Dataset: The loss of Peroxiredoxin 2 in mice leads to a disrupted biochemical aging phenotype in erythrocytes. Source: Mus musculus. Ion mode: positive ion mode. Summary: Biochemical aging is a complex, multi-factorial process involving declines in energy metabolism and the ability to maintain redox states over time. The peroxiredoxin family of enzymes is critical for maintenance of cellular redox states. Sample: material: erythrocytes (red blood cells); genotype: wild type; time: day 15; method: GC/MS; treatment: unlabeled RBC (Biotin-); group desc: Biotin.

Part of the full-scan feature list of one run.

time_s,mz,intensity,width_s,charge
190,241.7,1.7e5,3,-
190,105.1,8.5e4,1,-
190,125.1,6.5e4,1,-
190,114.9,2.8e5,1,-
190,52.2,2.7e5,1,-
190,144.9,2.6e5,2,-
190,182.1,2.3e5,1,-
190,95.0,2.0e5,1,-
190,180.3,1.7e5,1,-
190,52.9,1.7e5,1,-
190,92.2,1.6e5,1,-
190,139.0,1.5e5,1,-
190,64.9,1.4e5,1,-
190,130.3,1.2e5,1,-
190,61.1,1.2e5,1,-
190,101.9,1.1e5,2,-
190,94.1,1.0e5,1,-
190,60.1,7.6e4,4,-
190,118.0,6.9e4,1,-
191,117.1,2.7e5,1,-
191,137.0,2.3e5,1,-
191,78.0,1.7e5,7,-
191,144.3,1.4e5,2,-
191,99.4,1.1e5,2,-
191,67.3,9.3e4,2,-
191,136.1,7.2e4,2,-
191,88.1,6.6e4,1,-
193,102.1,1.1e5,1,-
193,87.0,7.2e4,4,-
193,170.0,1.4e5,5,-
194,65.8,1.0e5,2,-
194,145.9,1.0e5,4,-
195,70.8,8.7e4,2,-
195,102.8,7.1e4,2,-
195,96.0,1.5e5,2,-
195,132.0,6.2e4,1,-
196,280.6,1.2e5,3,-
196,52.2,8.2e4,1,-
196,92.8,7.1e4,2,-
196,169.7,9.6e4,2,-
196,119.0,7.8e4,1,-
196,175.0,6.2e4,1,-
197,118.0,6.4e4,2,-
197,117.1,2.6e5,1,-
197,157.8,8.4e4,1,-
197,158.5,6.5e4,1,-
197,116.1,1.2e5,2,-
197,146.1,1.1e5,3,-
197,115.0,1.1e5,3,-
197,119.2,7.5e4,7,-
197,221.1,6.4e4,2,-
198,55.1,1.4e5,3,-
198,145.2,1.2e5,1,-
198,88.0,1.1e5,2,-
198,142.9,1.0e5,2,-
198,114.0,6.9e4,2,-
198,103.1,6.7e4,1,-
198,54.1,6.7e4,2,-
198,204.3,1.6e5,2,-
198,196.0,9.0e4,1,1
198,93.1,8.0e4,2,-
198,267.0,7.0e4,1,-
198,203.9,8.4e4,1,-
198,204.6,7.7e4,2,-
198,196.2,7.3e4,1,1
198,90.0,7.1e4,2,-
198,265.2,6.5e4,1,-
199,177.1,7.1e4,1,1
200,282.2,1.0e5,11,-
201,187.6,2.3e5,1,-
201,99.0,2.2e5,1,-
201,104.2,9.0e4,1,-
201,191.2,2.8e5,3,-
202,52.1,2.2e5,1,-
202,132.2,1.7e5,1,-
202,133.1,1.6e5,2,-
202,113.1,2.0e5,2,-
202,66.9,1.6e5,2,-
202,86.9,1.5e5,1,-
202,186.9,1.1e5,2,-
202,206.1,9.5e4,2,-
203,170.1,1.1e5,3,-
203,169.7,7.6e4,3,-
203,119.4,7.1e4,2,-
203,84.2,1.9e5,2,-
204,283.1,5.9e4,4,-
204,119.8,1.1e5,2,-
204,140.8,1.4e5,2,-
204,128.1,1.2e5,1,-
204,98.1,9.6e4,3,-
204,140.1,7.1e4,2,-
204,237.2,6.1e4,1,-
204,99.2,2.1e5,2,-
204,141.3,2.1e5,2,-
204,114.3,1.6e5,1,-
204,67.1,1.3e5,1,-
204,53.1,1.3e5,1,-
204,97.5,1.1e5,1,-
204,155.7,9.0e4,2,-
204,88.0,6.8e4,2,-
205,88.2,1.1e5,1,-
205,242.1,1.0e5,1,-
205,64.7,1.8e5,1,-
205,241.2,6.9e4,1,-
205,267.2,1.6e5,1,-
205,118.9,7.4e4,3,-
206,128.2,1.8e5,1,-
206,85.6,1.3e5,1,-
207,128.7,1.8e5,2,-
207,98.2,8.3e4,1,-
207,282.1,1.3e5,6,-
207,187.2,1.1e5,2,-
208,206.2,7.8e4,2,-
209,129.4,2.2e5,2,-
209,65.7,9.6e4,1,-
209,81.0,6.2e4,2,-
209,171.1,2.3e5,1,-
209,170.1,1.9e5,2,-
209,146.0,1.8e5,1,-
209,118.2,1.7e5,1,-
209,144.1,1.5e5,1,-
209,128.2,1.2e5,2,-
209,159.0,1.1e5,1,-
210,98.2,2.3e5,2,-
210,103.0,1.8e5,1,-
210,95.8,1.7e5,2,-
210,97.5,1.2e5,1,-
210,119.0,1.0e5,4,-
210,178.3,8.4e4,1,-
210,186.8,8.4e4,2,-
210,65.1,6.9e4,1,-
210,280.7,1.4e5,2,-
210,237.2,9.3e4,1,-
210,283.2,6.6e4,4,-
210,187.3,7.2e4,1,-
210,111.2,1.3e5,1,-
210,52.2,1.0e5,1,-
211,68.1,2.7e5,2,-
211,53.2,1.4e5,1,-
211,93.1,6.2e4,2,-
211,206.6,2.2e5,2,-
212,178.2,2.2e5,1,1
212,165.1,2.0e5,1,1
212,280.5,1.1e5,1,-
212,151.1,2.5e5,1,-
212,162.1,1.5e5,2,-
212,64.1,2.6e5,1,-
212,187.6,1.6e5,6,-
212,186.3,1.4e5,1,-
212,169.0,9.5e4,3,-
212,111.0,7.1e4,1,-
213,174.2,1.5e5,2,-
213,168.5,7.8e4,1,-
213,185.8,7.2e4,1,-
213,153.0,6.3e4,2,-
213,139.7,1.5e5,2,-
213,112.1,1.1e5,2,-
213,63.1,9.7e4,2,-
213,97.1,1.9e5,2,-
213,82.0,1.8e5,1,-
213,88.2,1.6e5,1,-
213,65.5,1.2e5,1,-
213,78.9,1.2e5,3,-
213,126.0,1.0e5,1,-
213,127.0,8.9e4,2,-
213,175.3,8.2e4,1,-
213,52.1,7.3e4,2,-
213,138.3,7.3e4,2,-
213,53.1,2.3e5,1,-
213,154.5,2.0e5,2,-
213,83.1,1.4e5,1,-
213,67.0,1.4e5,1,-
213,96.1,1.3e5,2,-
213,119.6,1.2e5,2,-
213,81.0,1.1e5,1,-
213,51.1,8.1e4,4,-
214,138.8,7.1e4,1,-
215,91.0,8.4e4,1,-
215,206.3,1.7e5,2,-
215,194.1,8.4e4,2,-
216,189.3,1.3e5,3,-
216,83.3,7.6e4,1,-
216,148.2,1.8e5,1,-
216,66.3,8.7e4,3,-
216,190.2,8.6e4,4,-
217,102.1,7.4e4,2,-
217,50.3,6.6e4,1,-
217,120.1,2.2e5,4,-
217,52.2,6.6e4,2,-
217,91.0,6.4e4,1,-
218,105.0,2.5e5,2,-
218,170.2,7.9e4,2,-
218,103.2,7.5e4,2,-
218,79.1,7.0e4,3,-
218,206.5,1.7e5,2,-
218,66.1,8.2e4,1,-
218,95.1,7.1e4,2,-
219,144.2,1.3e5,2,-
219,170.0,8.6e4,2,-
219,85.3,1.6e5,2,-
